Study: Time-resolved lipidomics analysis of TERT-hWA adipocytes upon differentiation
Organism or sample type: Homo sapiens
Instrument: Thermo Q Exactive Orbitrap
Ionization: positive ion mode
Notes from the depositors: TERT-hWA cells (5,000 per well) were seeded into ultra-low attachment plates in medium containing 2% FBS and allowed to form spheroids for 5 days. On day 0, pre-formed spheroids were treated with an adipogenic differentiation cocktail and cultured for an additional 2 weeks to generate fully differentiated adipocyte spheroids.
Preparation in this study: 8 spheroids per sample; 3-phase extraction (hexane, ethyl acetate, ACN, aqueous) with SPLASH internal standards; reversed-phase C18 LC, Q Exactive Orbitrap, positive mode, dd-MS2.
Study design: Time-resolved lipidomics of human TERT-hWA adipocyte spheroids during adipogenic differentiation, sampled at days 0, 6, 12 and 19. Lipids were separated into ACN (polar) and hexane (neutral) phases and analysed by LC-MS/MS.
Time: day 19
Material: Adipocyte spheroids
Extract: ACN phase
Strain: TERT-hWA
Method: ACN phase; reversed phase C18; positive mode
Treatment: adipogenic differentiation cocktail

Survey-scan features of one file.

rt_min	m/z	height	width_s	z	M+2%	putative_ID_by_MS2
0.73	310.2226	2.0e5	19	-	-
0.77	352.8976	1.4e7	11	-	-
0.77	342.8688	1.2e7	11	-	-
0.77	410.8565	1.1e7	11	-	-
0.77	284.9103	9.4e6	11	-	-
0.77	420.8853	9.3e6	8	-	-
0.77	362.9265	8.3e6	8	-	-
0.77	400.8277	8.3e6	11	-	-
0.77	274.8814	8.1e6	11	-	-
0.77	294.9391	8.0e6	8	-	-
0.77	402.8247	7.8e6	11	-	-
0.77	344.8659	7.5e6	11	-	-
0.77	261.1311	7.4e6	8	1	-
0.77	332.8399	7.2e6	11	-	-
0.77	392.7958	6.9e6	11	-	-
0.77	334.8370	6.8e6	11	-	-
0.77	412.8535	6.8e6	11	-	-
0.77	478.8441	6.2e6	8	-	-
0.77	468.8154	5.8e6	11	-	-
0.77	460.7834	5.4e6	11	-	-
0.77	276.8785	5.3e6	11	-	-
0.77	470.8123	5.3e6	11	-	-
0.77	354.8947	5.0e6	11	-	-
0.77	488.8730	5.0e6	8	-	-
0.77	430.9143	4.9e6	8	-	-
0.77	305.1572	4.5e6	8	-	-
0.77	480.8411	4.1e6	8	-	-
0.77	546.8316	3.8e6	8	-	-
0.77	536.8028	3.4e6	8	-	-
0.77	538.7999	3.4e6	8	-	-
0.77	422.8822	3.0e6	8	-	-
0.77	286.9073	2.7e6	11	-	-
0.77	404.8216	2.6e6	11	-	-
0.77	498.9018	2.4e6	8	-	-
0.77	556.8606	2.3e6	8	-	-
0.77	349.1835	2.1e6	8	-	-
0.77	548.8286	2.1e6	8	-	-
0.77	388.2544	9.0e5	13	-	-
0.77	481.2626	8.3e5	11	-	-
0.77	437.2362	8.0e5	11	-	-
0.77	525.2887	5.9e5	11	-	-
0.77	520.3332	4.7e5	11	-	-
0.77	378.9009	4.0e5	11	-	-
0.77	310.9129	3.9e5	11	-	-
0.77	262.2013	3.7e5	11	-	-
0.77	457.2777	3.2e5	16	-	-
0.77	297.1017	3.1e5	8	-	-
0.77	267.1450	3.1e5	11	-	-
0.77	608.3856	3.1e5	11	-	-
0.77	281.1616	2.3e5	16	-	-
0.82	318.1527	2.3e6	8	-	-
0.82	363.1992	2.2e6	8	-	-
0.82	357.0883	2.1e6	8	-	-
0.82	319.1730	1.6e6	8	-	-
0.82	275.1468	1.6e6	8	-	-
0.82	300.2019	1.3e6	11	-	-
0.82	393.2098	1.1e6	11	-	-
0.82	344.2281	1.1e6	11	-	-
0.82	289.1262	9.0e5	8	-	-
0.82	495.2784	8.4e5	8	-	-
0.82	256.1757	5.9e5	11	-	-
0.82	301.1413	5.8e5	22	-	-
0.82	432.2809	5.8e5	13	-	-
0.82	353.1169	5.0e5	11	-	-
0.82	476.3071	3.9e5	16	1	-
0.82	335.1254	3.7e5	24	-	-
0.82	283.1754	3.6e5	11	-	-
0.82	259.1155	3.6e5	8	-	-
0.82	258.1104	3.3e5	11	-	-
0.82	569.3150	2.2e5	11	-	-
0.86	261.0752	5.0e6	8	1	-
0.86	367.1326	4.8e6	8	1	-
0.86	273.1675	2.8e6	13	1	3
0.86	267.1570	2.0e6	16	-	-
0.86	309.1270	1.4e6	8	-	-
0.86	268.1770	1.4e6	11	-	-
0.86	284.2071	1.3e6	16	-	-	C12H30NO6+
0.86	257.2227	1.0e6	8	-	-
0.86	251.1857	9.4e5	8	-	-	C12H27O5+
0.86	269.1363	8.6e5	16	-	-
0.86	416.2861	8.6e5	8	-	-	C18H42NO9+
0.86	331.2093	7.3e5	13	-	-
0.86	429.2181	5.3e5	11	-	-
0.86	257.1362	4.8e5	13	-	-
0.86	259.1519	3.5e5	13	-	-
0.86	285.1675	3.4e5	8	-	-
0.86	286.1269	3.3e5	8	-	-
0.86	346.1839	3.1e5	8	-	-
0.86	328.2334	3.1e5	16	-	-
0.86	386.2754	3.1e5	8	-	-
0.86	430.3017	2.9e5	8	-	-
0.86	309.1674	2.9e5	11	-	-
0.86	372.2598	2.9e5	8	-	-
0.86	251.1258	2.9e5	16	-	-
0.86	265.1414	2.7e5	22	-	-
0.86	317.1742	2.6e5	8	-	-
0.86	460.3123	2.5e5	8	-	-
0.86	351.0997	2.2e5	27	-	-
0.86	283.1313	2.0e5	8	-	-
0.86	383.2045	2.0e5	27	-	-
0.86	548.3650	1.9e5	11	-	-
0.91	299.1105	1.1e6	11	-	-	C12H20O7 [M+Na]+
0.91	255.1579	4.3e5	19	-	-
0.91	252.2172	3.4e5	8	-	-
0.91	315.1781	2.6e5	16	-	-
0.91	384.2960	2.4e5	8	-	-
0.95	265.1889	2.2e6	8	-	-
0.95	261.1104	1.9e6	11	1	-
0.95	451.1651	1.9e6	11	-	-
0.95	468.1919	1.5e6	11	1	-
0.95	473.1473	7.1e5	11	-	-
0.95	273.0913	6.8e5	8	-	-
0.95	496.2232	2.8e5	8	-	-
1.00	423.1995	3.5e6	16	-	-
1.00	418.2441	1.7e6	8	1	-	C20H36NO8+
1.00	299.2696	1.6e6	8	-	-	C17H35N2O2+
1.00	279.0936	5.8e5	11	-	-
1.00	446.2757	4.8e5	8	-	-
1.00	379.2458	4.4e5	11	-	-
1.04	327.0083	1.6e6	11	-	-
1.04	329.0053	1.5e6	8	-	-
1.04	374.0633	1.0e6	8	-	-
1.04	372.0663	1.0e6	8	-	-
1.04	317.1362	7.3e5	8	-	-
1.04	277.1777	5.0e5	11	-	-
1.04	331.0024	4.6e5	11	-	-
1.04	272.1859	4.5e5	11	-	-	C14H26NO4+
1.04	340.2120	3.2e5	8	-	-
1.04	376.0602	3.2e5	8	-	-
1.04	323.1468	3.2e5	8	-	-
1.04	300.2171	3.0e5	11	-	-
1.04	300.2537	2.6e5	11	-	-
1.04	277.1432	2.1e5	14	-	-
1.09	437.1939	2.0e6	14	1	-
1.09	453.1681	1.7e6	11	1	6
1.09	618.3490	8.9e5	8	-	-
1.09	318.1914	6.7e5	11	-	-	C15H28NO6+
1.09	375.3373	4.8e5	8	1	-	C24H43N2O+
1.09	361.2352	3.0e5	22	1	-
1.09	299.1832	2.1e5	14	-	-
1.09	346.2227	2.0e5	8	-	-
1.13	460.2699	2.3e7	11	1	5	C26H38NO6+
1.13	432.2387	1.4e7	11	1	4
1.13	415.2120	6.6e6	11	1	4
1.13	446.2542	5.2e5	11	-	-
1.13	337.1048	4.8e5	8	-	-
1.13	360.1808	3.3e5	8	-	-
1.13	271.1883	3.1e5	11	-	-
1.13	488.3010	2.6e5	8	-	-
1.13	281.1386	2.3e5	11	-	-
1.18	260.1761	3.1e5	8	-	-
1.23	321.2427	3.9e5	14	1	-
1.23	384.3113	3.2e5	17	1	-
1.27	432.2517	1.3e7	11	1	4
1.27	387.1936	5.8e6	11	1	-
1.27	409.1756	3.7e6	11	1	-
1.27	404.2202	3.3e6	11	1	-
1.27	425.1497	1.4e6	11	1	-
1.27	290.2693	5.6e5	11	1	-
1.27	458.2478	5.6e5	11	-	-
1.27	375.1993	5.1e5	14	-	-
1.27	343.2958	3.8e5	11	1	-	C19H39N2O3+
1.27	324.2748	2.5e5	8	-	-	C16H38NO5+
1.27	307.2481	2.5e5	8	-	-
1.32	272.2587	4.8e5	14	1	-	C16H34NO2+
1.32	384.2961	2.4e5	8	-	-
1.36	354.2854	6.0e6	11	-	-	C17H40NO6+
1.36	372.1364	3.6e5	14	1	-
1.41	304.3002	5.7e6	11	1	2	C21H38N [M]+
1.41	360.3113	2.6e5	14	1	-
1.45	320.2072	8.6e5	11	-	-
1.45	348.2385	8.4e5	11	-	-
1.50	294.2069	1.9e6	8	1	-	C17H28NO3+
1.50	322.2381	1.8e6	8	1	-
1.54	388.2124	5.0e5	11	-	-
1.54	343.1546	1.9e5	11	-	-
1.59	311.1834	3.1e5	11	-	-
1.63	313.2853	8.2e5	8	-	-	C18H37N2O2+
1.63	267.1959	8.1e5	11	1	-	C16H27O3+
1.63	312.2537	4.3e5	11	-	-
1.63	265.2167	2.0e5	11	-	-	C17H29O2+
1.68	358.2017	4.6e6	11	1	-	C21H28NO4+
1.68	313.1438	2.4e6	11	1	-
1.68	335.1258	8.5e5	11	1	-
1.68	351.0999	4.3e5	11	-	-
1.68	357.1476	3.0e5	14	1	-
1.81	533.3846	2.4e5	8	-	-
1.86	267.1724	4.1e6	11	1	-
1.86	312.2302	1.6e6	11	1	-
1.86	463.3436	2.4e5	11	-	-
1.86	504.3209	2.2e5	11	-	-
1.86	548.3475	2.0e5	11	-	-
1.90	279.1595	2.1e7	11	1	2	C16H23O4+
1.90	324.2173	1.6e7	11	1	2	C18H30NO4+
1.90	301.1415	7.8e6	11	1	-
1.90	317.1155	1.0e6	11	1	-
1.90	406.2807	9.4e5	13	1	-
1.90	383.2046	5.5e5	11	1	-
1.90	361.2226	3.8e5	11	-	-
1.90	378.2493	3.4e5	13	-	-
1.90	441.3305	3.0e5	11	2	-
1.90	342.1680	2.4e5	11	-	-
1.90	352.2852	2.4e5	11	-	-
1.90	265.1440	1.9e5	11	-	-	C15H21O4+
1.95	399.2514	1.1e6	11	1	-
1.95	259.1909	8.3e5	11	-	-
1.95	304.2487	6.8e5	11	-	-
1.95	444.3095	3.3e5	8	-	-
1.95	419.3173	2.5e5	11	2	-
1.95	371.3273	2.3e5	11	-	-	C21H43N2O3+
1.95	281.1730	2.1e5	11	-	-
1.95	273.1853	1.9e5	13	-	-
1.99	776.5743	3.5e5	11	1	-
1.99	300.2902	3.3e5	16	1	-
2.04	732.5481	5.4e5	11	1	-
2.08	688.5217	7.6e5	11	1	-
2.08	275.2375	2.0e5	11	-	-	C19H31O+
2.12	644.4953	9.6e5	13	1	-	C32H70NO11+
2.12	468.3093	3.2e5	13	1	-	LPC 14:0, C22H46NO7P [M+H]+
2.12	414.1836	2.5e5	508	1	-
2.12	526.3962	2.3e5	11	-	-	C26H56NO9+
2.12	371.1632	2.1e5	19	1	-
2.17	332.3313	2.0e6	13	1	-	C23H42N [M]+
2.17	308.2798	3.5e5	16	1	-
2.17	482.3697	2.4e5	11	-	-	C24H52NO8+
2.17	322.2955	2.4e5	16	1	-
2.17	291.2533	1.9e5	19	-	-
2.21	600.4689	1.3e6	11	1	7
2.21	678.4795	3.8e5	11	1	-
2.21	438.3432	2.7e5	13	-	-	C22H48NO7+
2.26	556.4427	1.7e6	11	1	6
2.26	634.4532	6.1e5	13	1	-	Nonoxynol-9, C33H60O10 [M+NH4]+
2.26	434.1702	2.0e5	11	-	-
2.30	494.3249	5.3e6	16	1	5
2.30	512.4165	2.0e6	13	1	6	C26H58NO8+
2.30	394.3169	2.8e5	11	-	-
2.30	516.3068	2.4e5	16	1	-
2.35	452.2779	1.2e6	11	1	-	LPE 16:1, C21H42NO7P [M+H]+
2.35	590.4271	8.6e5	11	1	-
2.35	425.2152	2.1e5	13	-	-
2.39	468.3902	2.1e6	11	1	5
2.39	546.4010	1.1e6	11	1	6	C29H56NO8+
2.39	448.2912	4.4e5	13	1	-
2.39	403.2333	2.3e5	11	-	-
2.43	463.3435	1.9e5	13	2	-
2.48	424.3639	2.1e6	13	1	3
2.48	502.3746	1.3e6	13	1	-
2.52	380.3375	1.7e6	13	1	-
2.52	458.3484	1.4e6	11	1	-
2.52	408.3690	4.5e5	13	1	-
2.52	373.2378	3.5e5	11	-	-	C23H33O4+
2.52	486.3797	2.3e5	11	-	-
2.52	363.3108	2.1e5	13	-	-
2.57	326.3784	2.8e6	13	1	2
2.57	398.2332	6.9e5	8	-	-
2.61	414.3221	1.1e6	11	1	-	C23H44NO5+
2.61	336.3112	1.1e6	13	1	-
2.61	314.3421	1.1e6	13	1	-
2.61	364.3426	5.5e5	13	1	-
2.61	442.3534	3.3e5	11	1	-
2.61	776.5743	2.4e5	11	1	-
2.61	319.2847	1.9e5	13	-	-
2.66	398.3272	4.2e5	13	1	-
2.66	732.5479	3.5e5	11	1	-
2.70	482.3251	1.6e6	16	1	4
2.70	370.2957	6.5e5	13	1	-	C21H40NO4+
2.70	343.2037	5.8e5	8	1	-	C18H32O4P+
2.70	388.2619	4.7e5	8	1	-
2.70	284.3316	4.5e5	19	1	-
2.70	320.3164	3.9e5	13	1	-
2.74	688.5218	4.6e5	11	1	-
2.79	644.4955	6.4e5	11	1	-
2.88	600.4693	7.5e5	11	1	-	C30H62O10 [M+NH4]+
2.92	556.4430	1.1e6	11	1	-
2.97	408.2304	4.7e5	75	-	-
3.01	512.4167	1.2e6	11	1	-	C26H58NO8+
3.01	402.3585	4.3e5	11	1	-
3.10	468.3903	1.3e6	11	1	-
3.10	364.3060	2.1e5	11	-	-
3.19	424.3638	1.4e6	13	1	-
3.19	530.3489	5.0e5	11	-	-
3.19	502.3172	2.3e5	8	-	-
3.24	360.3627	2.8e5	13	1	-
3.28	380.3374	1.2e6	11	1	-
3.28	508.1892	3.5e5	11	1	-
3.28	334.3318	3.3e5	78	-	-
3.28	480.1579	2.5e5	11	1	-
3.28	363.3107	2.2e5	11	-	-
3.32	496.3404	1.3e7	16	1	5	LPC 16:0, C24H50NO7P [M+H]+
3.32	518.3227	7.4e5	16	1	4	LPC 16:0, C24H50NO7P [M+Na]+
3.32	306.3005	3.2e5	59	-	-
3.32	289.2740	2.7e5	54	1	-
3.37	529.4000	3.9e7	13	1	5
3.37	551.3818	2.6e6	13	1	5
3.37	528.3940	2.5e6	16	-	-
3.37	336.3109	1.1e6	11	1	-
3.37	364.3423	6.0e5	13	1	-
3.37	319.2845	4.3e5	11	-	-
3.37	350.3269	4.1e5	193	1	49	C19H44NO4+
3.41	522.3564	3.0e6	16	1	4	LPC 18:1, C26H52NO7P [M+H]+
3.41	454.2933	1.2e6	11	1	-	LPE 16:0, C21H44NO7P [M+H]+
3.41	619.3693	3.2e5	13	1	-
3.41	544.3376	2.2e5	13	1	-	LPC 18:1, C26H52NO7P [M+Na]+
3.46	487.3531	2.3e6	13	1	4
3.50	359.2219	3.3e6	11	1	-	C22H31O4+
3.50	275.2584	6.2e5	11	1	-
3.50	480.3093	6.1e5	11	1	-	LPE 18:1, C23H46NO7P [M+H]+
3.50	320.3162	5.7e5	13	1	-
3.50	292.2848	5.4e5	13	1	-
3.50	297.2409	2.1e5	16	-	-
3.55	404.2799	1.2e6	11	1	-
3.55	315.2321	1.1e6	8	1	-
3.59	351.2509	5.3e5	11	-	-
3.64	682.3642	5.5e5	11	1	-
3.64	394.3533	5.1e5	102	1	-	C21H48NO5+
3.64	654.3329	4.8e5	11	1	-
3.64	535.3063	3.3e5	8	-	-
3.68	360.3112	6.2e5	11	1	-
3.68	315.2533	4.0e5	11	-	-	Dibutyl sebacate, C18H34O4 [M+H]+
3.68	332.2798	2.7e5	13	-	-
3.68	337.2352	1.9e5	11	-	-
3.82	342.3734	2.9e5	16	1	-
3.82	336.1284	2.0e5	11	-	-
3.91	438.2984	2.9e5	13	-	-
3.95	672.5264	2.7e5	11	1	-
3.99	404.3013	3.4e7	11	1	3
3.99	432.3325	3.0e7	11	1	4
3.99	409.2564	1.4e7	11	1	3
3.99	425.2305	4.2e6	11	1	6
3.99	499.3425	3.6e6	8	1	7	C31H47O5+
3.99	544.4005	3.3e6	8	1	7
3.99	271.1906	2.8e6	11	1	-	C15H27O4+
3.99	481.3320	6.0e5	8	1	-	C31H45O4+
3.99	521.3245	5.8e5	8	1	-
3.99	418.3168	4.7e5	8	-	-
3.99	460.3635	2.1e5	8	-	-
4.04	628.5002	3.5e5	11	1	-	C32H70NO10+
4.09	367.2272	1.4e6	19	1	-	C24H31O3+
4.09	470.3252	2.4e5	11	-	-
4.09	711.5062	2.2e5	8	2	-
4.13	584.4739	4.0e5	11	1	-
4.13	689.4929	3.1e5	8	2	-
4.18	667.4797	3.5e5	11	2	-
4.22	540.4478	4.9e5	16	1	-
4.22	645.4667	4.7e5	11	2	-
4.22	430.3898	4.3e5	14	1	-
4.26	412.2851	8.4e5	19	1	-
4.26	389.2091	2.1e5	14	1	-
4.31	496.4215	6.5e5	13	1	-
4.31	623.4535	5.9e5	11	2	-
4.36	601.4405	7.1e5	11	2	-
4.36	554.1769	6.4e5	13	1	30
4.36	582.2082	2.9e5	13	1	32
4.40	579.4274	9.1e5	11	2	-
4.44	557.4143	9.4e5	13	2	-
4.44	452.3952	6.7e5	21	1	-
4.44	622.4111	2.7e5	11	-	-
4.44	587.3738	2.6e5	13	-	-
4.44	605.3846	2.3e5	8	-	-
4.49	530.3849	3.5e5	8	-	-
4.49	256.2638	2.6e5	13	-	-
4.49	650.4418	2.4e5	11	1	-
4.49	485.3269	1.9e5	8	-	-	C30H45O5+
4.53	535.4012	9.4e5	11	2	-
4.53	408.3689	6.5e5	37	1	-
4.58	513.3882	1.1e6	11	2	-
4.67	524.3721	3.2e6	19	1	5	LPC 18:0, C26H54NO7P [M+H]+
4.67	491.3750	8.3e5	11	2	-
4.67	364.3425	4.8e5	35	1	-
4.71	469.3618	7.7e5	11	2	-
4.71	920.6894	2.7e5	8	1	-
4.75	482.3253	2.3e5	11	-	-
4.80	447.3484	4.3e5	11	2	-
4.80	379.2824	3.2e5	11	-	-
4.80	876.6630	2.7e5	11	-	-
4.84	832.6366	3.7e5	11	1	-
4.84	393.2901	2.8e5	40	1	-
4.84	348.3476	2.0e5	16	1	-
4.89	374.2222	2.4e5	11	-	-
4.93	788.6104	4.2e5	19	1	-	C40H86NO13+
4.97	421.2931	4.6e5	13	-	-
5.02	744.5842	4.3e5	11	-	-	C38H82NO12+
5.02	769.5480	2.0e5	11	2	-
5.06	747.5349	2.3e5	11	2	-
5.06	406.3297	1.9e5	83	-	-
5.11	431.3849	5.5e5	16	1	-
5.11	700.5578	3.8e5	11	-	-
5.11	408.3100	3.6e5	13	1	-
5.11	725.5215	3.5e5	11	2	-
5.15	703.5086	4.0e5	11	2	-
5.20	681.4953	5.7e5	11	2	-
5.20	656.5315	3.5e5	11	-	-
5.24	659.4823	6.6e5	11	2	-
5.29	637.4691	6.0e5	13	2	-
5.29	612.5053	3.4e5	8	1	-
5.29	448.3215	2.8e5	8	-	-
5.37	628.1957	8.1e5	13	1	37
5.37	615.4562	5.7e5	11	2	-
5.42	593.4430	6.1e5	11	2	-
5.42	568.4791	2.6e5	11	-	-
